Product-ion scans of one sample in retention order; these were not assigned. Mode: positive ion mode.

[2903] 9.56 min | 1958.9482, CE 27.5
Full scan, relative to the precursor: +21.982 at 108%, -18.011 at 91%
143.087 6
145.792 6
149.638 7
153.069 7
156.269 8
174.429 8
179.367 8
184.074 100
192.570 8
201.798 8
202.722 7
218.234 8
230.479 8
424.960 12
678.014 14
825.870 12
1347.685 14
1689.709 15
1894.856 14

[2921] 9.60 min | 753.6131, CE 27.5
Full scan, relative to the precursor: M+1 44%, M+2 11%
86.097 3
184.074 100

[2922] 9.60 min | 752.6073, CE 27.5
86.097 4
184.074 100

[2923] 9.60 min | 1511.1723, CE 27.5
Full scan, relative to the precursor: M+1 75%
125.000 3
184.074 100

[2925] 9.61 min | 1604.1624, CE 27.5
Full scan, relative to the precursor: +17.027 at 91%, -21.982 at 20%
125.000 4
184.074 100
185.078 6
575.506 8
576.508 11
577.513 5

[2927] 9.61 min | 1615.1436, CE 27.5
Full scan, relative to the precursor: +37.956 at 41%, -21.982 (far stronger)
184.074 100

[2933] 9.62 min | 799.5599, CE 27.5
91.948 4
91.953 9
184.074 100
185.078 32
186.079 25
209.258 3
611.911 3

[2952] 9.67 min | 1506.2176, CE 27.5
184.074 100
753.617 4

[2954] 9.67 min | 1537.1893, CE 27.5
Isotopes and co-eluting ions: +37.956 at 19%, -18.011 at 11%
184.074 100

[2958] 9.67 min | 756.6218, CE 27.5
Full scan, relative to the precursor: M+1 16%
86.097 4
91.950 3
184.074 100
185.077 35
186.078 28
187.082 3

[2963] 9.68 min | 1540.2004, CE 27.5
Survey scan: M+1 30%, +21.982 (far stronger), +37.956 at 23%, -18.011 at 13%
125.000 4
184.074 100
185.077 16
186.078 4

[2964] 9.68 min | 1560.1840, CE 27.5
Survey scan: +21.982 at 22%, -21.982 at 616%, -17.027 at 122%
184.074 100
808.584 3

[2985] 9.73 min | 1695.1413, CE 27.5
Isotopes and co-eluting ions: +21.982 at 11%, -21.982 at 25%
125.000 4
184.074 100
185.077 5

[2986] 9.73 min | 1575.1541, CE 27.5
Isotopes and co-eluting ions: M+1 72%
184.074 100
185.077 5

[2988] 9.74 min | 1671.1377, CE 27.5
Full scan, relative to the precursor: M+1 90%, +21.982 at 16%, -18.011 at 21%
125.000 3
184.074 100

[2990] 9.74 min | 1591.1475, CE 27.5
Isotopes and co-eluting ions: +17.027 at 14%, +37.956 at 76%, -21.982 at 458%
184.074 100
185.078 6

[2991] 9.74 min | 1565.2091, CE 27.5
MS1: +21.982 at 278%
184.074 100
185.077 13
186.078 4

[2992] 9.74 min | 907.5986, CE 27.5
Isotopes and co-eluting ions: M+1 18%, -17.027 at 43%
70.992 10
76.024 14
91.947 30
91.953 100
363.958 14
377.928 13
453.507 14
776.147 15

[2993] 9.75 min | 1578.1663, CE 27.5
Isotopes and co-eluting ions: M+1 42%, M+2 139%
184.074 100
185.077 10
186.078 3

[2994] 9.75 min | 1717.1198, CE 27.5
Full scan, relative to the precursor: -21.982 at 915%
133.760 3
146.982 26
184.073 21
189.880 6
190.829 5
232.297 5
348.934 6
625.520 19
626.526 7
647.501 100
648.506 56
649.511 8
733.506 9
771.494 37
772.501 23
830.573 19
831.582 13

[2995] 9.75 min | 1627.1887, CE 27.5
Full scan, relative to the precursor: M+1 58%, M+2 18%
184.074 100
185.077 4
198.089 4
1242.747 4

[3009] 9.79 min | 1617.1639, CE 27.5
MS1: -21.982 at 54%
184.074 100
185.078 5

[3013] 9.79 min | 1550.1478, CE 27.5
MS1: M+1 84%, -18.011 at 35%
184.074 100

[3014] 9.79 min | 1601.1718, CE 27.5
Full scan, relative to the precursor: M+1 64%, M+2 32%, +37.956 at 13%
184.074 100
185.077 5

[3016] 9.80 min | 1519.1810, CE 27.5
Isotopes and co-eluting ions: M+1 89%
125.000 3
184.074 100

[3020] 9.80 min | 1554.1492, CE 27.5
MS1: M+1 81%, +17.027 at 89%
125.000 6
184.074 100
623.509 3
729.495 4

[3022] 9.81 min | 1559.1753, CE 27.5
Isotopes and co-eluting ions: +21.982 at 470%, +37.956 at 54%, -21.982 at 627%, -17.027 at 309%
146.982 8
184.074 100
185.077 7
278.182 3
315.279 3
333.320 3
592.531 7
623.508 10
716.519 4
727.337 4
747.492 4
775.599 9
970.695 4
1288.057 5

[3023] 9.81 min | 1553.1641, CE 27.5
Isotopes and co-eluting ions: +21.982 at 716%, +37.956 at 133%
125.000 4
146.982 4
184.074 100
185.077 13
186.079 4
320.627 3
553.425 3
665.609 4
752.239 4
843.131 4

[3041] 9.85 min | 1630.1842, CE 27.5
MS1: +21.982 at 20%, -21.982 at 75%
125.000 4
184.074 100
185.077 4

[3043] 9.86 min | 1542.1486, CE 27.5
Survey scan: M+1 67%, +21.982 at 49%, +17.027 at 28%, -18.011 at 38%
146.982 3
184.074 100

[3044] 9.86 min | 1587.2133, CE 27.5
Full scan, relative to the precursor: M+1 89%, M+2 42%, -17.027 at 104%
146.982 5
184.074 100
198.089 3
379.186 3
646.557 7
770.551 4

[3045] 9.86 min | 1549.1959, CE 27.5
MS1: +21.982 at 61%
184.074 100

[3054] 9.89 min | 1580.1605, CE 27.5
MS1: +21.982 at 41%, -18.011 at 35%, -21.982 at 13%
124.999 3
184.074 100

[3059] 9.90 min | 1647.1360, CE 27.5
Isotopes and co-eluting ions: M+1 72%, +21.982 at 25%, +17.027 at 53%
125.000 4
146.982 4
184.074 100
185.077 4
231.791 3
242.984 3
406.637 4
646.556 6
647.563 5
780.533 4
790.430 4
961.040 4

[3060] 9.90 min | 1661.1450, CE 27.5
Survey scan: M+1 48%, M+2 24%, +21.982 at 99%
124.999 3
146.982 9
184.074 100
185.078 8
253.637 3
257.995 3
294.960 4
392.263 3
635.516 4
646.558 6
716.524 5
948.596 5
977.300 5
1047.686 5
1052.858 5

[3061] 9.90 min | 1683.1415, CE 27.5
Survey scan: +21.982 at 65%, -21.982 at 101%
122.196 5
146.982 19
184.074 100
226.079 6
235.118 6
243.399 6
258.082 8
275.145 7
515.472 9
635.506 33
636.508 24
1103.264 9

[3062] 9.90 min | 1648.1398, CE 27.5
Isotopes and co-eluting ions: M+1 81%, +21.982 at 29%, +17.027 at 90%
125.000 4
146.981 7
184.074 100
185.077 6
236.746 3
525.035 4
608.627 4
623.508 4
673.517 8
1012.880 4

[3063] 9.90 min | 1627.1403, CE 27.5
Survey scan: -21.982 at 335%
145.385 8
146.982 51
154.769 8
166.895 10
184.074 100
198.090 12
357.558 12
413.946 13
422.318 11
467.654 12
507.080 23
535.897 13
580.817 14
605.281 14
635.499 86
636.513 40
646.560 46
647.564 46
648.500 27
759.497 23
770.545 29
771.527 19
818.565 18
1518.353 17

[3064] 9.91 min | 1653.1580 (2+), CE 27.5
256.953 15
362.927 19
585.708 19
635.503 100
636.500 33
646.555 30
673.517 49
674.526 55
759.500 30
760.502 49
770.552 33
797.515 56
798.515 59
818.571 50
819.580 37
856.591 35
857.585 33
2023.516 25
2563.822 27
2631.424 31

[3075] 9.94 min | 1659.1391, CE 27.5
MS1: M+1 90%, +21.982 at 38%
146.982 7
184.074 100
611.502 4
646.556 6

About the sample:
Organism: Mus musculus
Instrument: Thermo Q Exactive Orbitrap
Study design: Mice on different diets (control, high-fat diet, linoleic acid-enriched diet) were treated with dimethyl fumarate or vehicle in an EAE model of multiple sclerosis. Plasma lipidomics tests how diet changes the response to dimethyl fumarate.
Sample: treatment: dimethyl fumarate; medium: high-fat diet; material: blood plasma; diet: HFD; chromatography: Reversed phase; Thermo Acclaim C30 (150 x 2.1mm,3um)
Data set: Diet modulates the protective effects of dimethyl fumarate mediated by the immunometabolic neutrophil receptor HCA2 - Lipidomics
